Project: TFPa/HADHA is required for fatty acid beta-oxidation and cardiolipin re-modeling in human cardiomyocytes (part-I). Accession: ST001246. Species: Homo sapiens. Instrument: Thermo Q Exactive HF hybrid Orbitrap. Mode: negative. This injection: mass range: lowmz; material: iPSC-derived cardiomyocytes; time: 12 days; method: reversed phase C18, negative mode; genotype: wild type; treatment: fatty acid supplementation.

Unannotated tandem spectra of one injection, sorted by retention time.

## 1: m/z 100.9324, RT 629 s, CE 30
99.9246: 509
100.9324: 999

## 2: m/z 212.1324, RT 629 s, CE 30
92.0494: 283
136.0428: 223
141.0003: 309
146.0966: 495
148.1122: 999
156.0114: 209

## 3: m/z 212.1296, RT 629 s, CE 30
92.0493: 252
136.0427: 214
141.0005: 298
146.0965: 477
148.1122: 999
156.0112: 212

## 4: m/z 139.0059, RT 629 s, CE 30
96.9589: 999
139.0059: 267

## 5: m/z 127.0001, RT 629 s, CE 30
80.8044: 805
84.9893: 999
91.7150: 842
94.2120: 878
110.9426: 912
116.4001: 858

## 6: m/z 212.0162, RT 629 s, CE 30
92.0494: 263
136.0426: 201
141.0004: 319
146.0965: 445
148.1122: 999
156.0116: 198
212.0142: 66

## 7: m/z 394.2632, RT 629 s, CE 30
129.9711: 755
137.1700: 698
243.8923: 737
312.1746: 999

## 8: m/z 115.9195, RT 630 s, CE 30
89.0134: 186
99.9242: 248
115.9195: 999

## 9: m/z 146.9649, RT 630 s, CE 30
74.8721: 971
81.3043: 999

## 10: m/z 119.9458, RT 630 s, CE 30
103.0874: 999

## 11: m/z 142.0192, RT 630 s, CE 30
110.6308: 665
115.0285: 999

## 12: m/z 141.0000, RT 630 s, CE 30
74.5346: 726
84.8505: 999
86.4679: 785
100.1294: 965
107.5698: 810
129.1193: 775

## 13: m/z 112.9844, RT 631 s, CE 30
88.4930: 846
109.3521: 999

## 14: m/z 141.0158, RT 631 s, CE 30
89.8073: 999
110.4114: 768
110.4203: 723

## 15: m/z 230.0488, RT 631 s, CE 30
75.6751: 195
77.7969: 201
140.4781: 208
164.1568: 214
184.0430: 999
217.5634: 836

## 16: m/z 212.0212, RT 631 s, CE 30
92.0492: 247
136.0426: 219
141.0005: 314
146.0965: 438
148.1122: 999
156.0116: 206

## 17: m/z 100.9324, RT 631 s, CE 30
72.0097: 5
83.9296: 6
100.9324: 999

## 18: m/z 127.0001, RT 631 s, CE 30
126.9041: 999

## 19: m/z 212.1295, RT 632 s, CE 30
92.0493: 278
134.0273: 60
136.0426: 232
141.0005: 288
146.0966: 441
148.1122: 999
156.0117: 228

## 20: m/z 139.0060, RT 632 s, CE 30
96.9588: 999
139.0058: 393

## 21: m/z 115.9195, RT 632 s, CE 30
89.0132: 246
99.9246: 293
115.9196: 999

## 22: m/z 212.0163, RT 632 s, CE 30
92.0493: 310
134.0270: 64
136.0427: 199
141.0003: 285
146.0965: 500
148.1122: 999
156.0115: 220

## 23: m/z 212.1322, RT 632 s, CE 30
92.0494: 285
136.0427: 211
141.0005: 305
146.0966: 430
148.1122: 999
156.0114: 157

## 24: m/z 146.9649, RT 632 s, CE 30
76.8444: 999
83.8220: 776

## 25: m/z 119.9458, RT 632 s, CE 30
83.0599: 999

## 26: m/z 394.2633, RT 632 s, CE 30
188.7342: 855
220.6995: 852
326.1862: 999

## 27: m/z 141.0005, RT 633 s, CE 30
73.1078: 824
78.1830: 999
79.6058: 885
104.0003: 798
105.2103: 939

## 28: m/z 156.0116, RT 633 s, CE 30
78.9717: 16
88.0027: 26
92.0492: 383
129.0450: 19
156.0116: 999

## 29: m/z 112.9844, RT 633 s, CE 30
73.9358: 894
97.6589: 994
98.7472: 999
104.3210: 965

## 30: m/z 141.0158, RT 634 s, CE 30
86.6782: 999
96.1725: 771
102.3087: 798

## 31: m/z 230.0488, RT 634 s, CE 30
87.6522: 411
102.9943: 374
106.5956: 440
108.0518: 454
157.2814: 506
184.0431: 892
217.5616: 999

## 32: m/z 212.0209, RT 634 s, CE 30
92.0493: 284
134.0270: 51
136.0425: 208
141.0004: 319
146.0965: 511
148.1121: 999
156.0117: 215

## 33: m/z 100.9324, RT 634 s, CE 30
99.9246: 541
100.9324: 999

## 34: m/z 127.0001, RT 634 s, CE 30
83.9508: 999
91.2382: 841

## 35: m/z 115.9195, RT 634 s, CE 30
89.0133: 198
99.9242: 200
115.9195: 999

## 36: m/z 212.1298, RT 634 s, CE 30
92.0493: 283
134.0270: 55
136.0426: 220
141.0004: 285
146.0965: 480
148.1121: 999
156.0115: 219

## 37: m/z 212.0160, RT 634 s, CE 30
92.0493: 271
134.0268: 56
136.0427: 194
141.0005: 274
146.0965: 479
148.1122: 999
156.0116: 211
212.0145: 67

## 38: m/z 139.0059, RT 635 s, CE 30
96.9588: 999
128.0832: 40
139.0056: 359

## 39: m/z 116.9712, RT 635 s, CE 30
90.0084: 70
99.9246: 999

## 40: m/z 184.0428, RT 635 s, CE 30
76.9687: 59
78.9843: 7
94.9792: 36
157.0511: 5
166.0321: 125
182.0272: 18
184.0428: 999

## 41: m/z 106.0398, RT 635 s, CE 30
80.4623: 34
106.0400: 999

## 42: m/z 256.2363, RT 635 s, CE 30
74.9963: 9
166.0319: 36
184.0428: 218
197.2167: 12
256.2365: 999

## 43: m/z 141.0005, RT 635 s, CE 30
97.3436: 976
107.1891: 999
115.5593: 961
124.7859: 884

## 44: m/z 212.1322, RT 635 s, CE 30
92.0492: 300
134.0270: 50
136.0426: 239
141.0005: 313
146.0965: 459
148.1121: 999
156.0113: 220

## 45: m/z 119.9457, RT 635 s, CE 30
103.9265: 999

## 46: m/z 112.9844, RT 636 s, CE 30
76.0076: 999
76.4313: 987
90.0227: 979

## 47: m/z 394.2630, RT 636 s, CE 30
120.9535: 785
160.8098: 911
227.2339: 832
270.1866: 999

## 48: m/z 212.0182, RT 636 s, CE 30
92.0493: 312
134.0273: 56
136.0427: 241
141.0005: 301
146.0966: 489
148.1122: 999
156.0114: 216

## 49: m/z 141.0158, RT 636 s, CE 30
82.5542: 999

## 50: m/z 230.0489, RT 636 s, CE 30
70.6776: 414
71.1431: 442
104.3007: 391
105.5655: 407
162.5184: 393
184.0432: 769
217.5587: 999

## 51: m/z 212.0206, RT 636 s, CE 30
92.0493: 271
134.0269: 54
136.0429: 199
141.0004: 330
146.0966: 452
148.1122: 999
156.0117: 194

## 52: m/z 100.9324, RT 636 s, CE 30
99.9246: 516
100.9324: 999

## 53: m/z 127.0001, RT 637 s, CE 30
80.6712: 999

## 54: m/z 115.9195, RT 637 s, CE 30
89.0129: 154
99.9245: 283
115.9195: 999

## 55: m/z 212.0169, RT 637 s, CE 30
92.0493: 298
136.0426: 231
141.0005: 294
146.0963: 420
148.1121: 999
156.0114: 186

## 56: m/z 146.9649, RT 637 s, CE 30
77.5294: 981
79.1804: 932
90.2526: 946
123.3395: 999

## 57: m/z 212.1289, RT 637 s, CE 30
92.0494: 264
134.0267: 59
136.0426: 246
141.0005: 315
146.0965: 479
148.1121: 999
156.0115: 196

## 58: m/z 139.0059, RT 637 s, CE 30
96.9589: 999
139.0059: 394

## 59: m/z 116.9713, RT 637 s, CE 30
90.0083: 49
99.9245: 999

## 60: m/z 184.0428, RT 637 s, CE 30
76.9686: 57
94.9793: 34
166.0322: 134
167.0482: 5
182.0279: 25
184.0428: 999
